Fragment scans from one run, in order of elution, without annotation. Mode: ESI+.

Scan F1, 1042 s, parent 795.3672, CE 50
# m/z, Intensity
84.081, 65
110.071, 100
166.957, 50
327.793, 58
603.540, 52
705.426, 57

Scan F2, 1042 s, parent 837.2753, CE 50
# m/z, Intensity
105.076, 23
110.071, 100
129.101, 26
333.659, 24
764.724, 25

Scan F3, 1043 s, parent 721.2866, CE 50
# m/z, Intensity
721.291, 100
748.230, 63
953.920, 61
2463.976, 76
2609.818, 71

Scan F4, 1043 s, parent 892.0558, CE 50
# m/z, Intensity
654.354, 68
682.380, 55
767.438, 100

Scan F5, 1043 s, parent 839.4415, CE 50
# m/z, Intensity
110.071, 100
120.081, 34
162.908, 21
206.137, 22

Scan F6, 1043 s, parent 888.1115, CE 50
# m/z, Intensity
110.071, 100
120.081, 25
268.018, 28
608.268, 24

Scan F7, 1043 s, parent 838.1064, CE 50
# m/z, Intensity
110.071, 100
190.046, 64
286.027, 63
459.205, 62

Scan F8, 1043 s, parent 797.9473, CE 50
# m/z, Intensity
424.287, 100

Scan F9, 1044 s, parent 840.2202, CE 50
# m/z, Intensity
547.988, 100

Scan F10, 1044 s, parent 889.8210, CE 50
# m/z, Intensity
451.590, 69
654.350, 97
767.437, 100

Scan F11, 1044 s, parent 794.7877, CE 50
# m/z, Intensity
84.081, 79
91.920, 85
110.071, 100
123.947, 74
215.119, 72
429.864, 72

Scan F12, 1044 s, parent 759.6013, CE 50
# m/z, Intensity
431.152, 83
631.199, 100

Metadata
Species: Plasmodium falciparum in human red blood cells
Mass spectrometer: Thermo Orbitrap Exploris 240
Run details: health: infected; time: 12 h; treatment: vehicle (DMSO); material: red blood cells; strain: PfD7-GFP; chromatography: HILIC; Atlantis Premier BEH Z-HILIC (100 x 2.1mm, 1.7um)
Dataset: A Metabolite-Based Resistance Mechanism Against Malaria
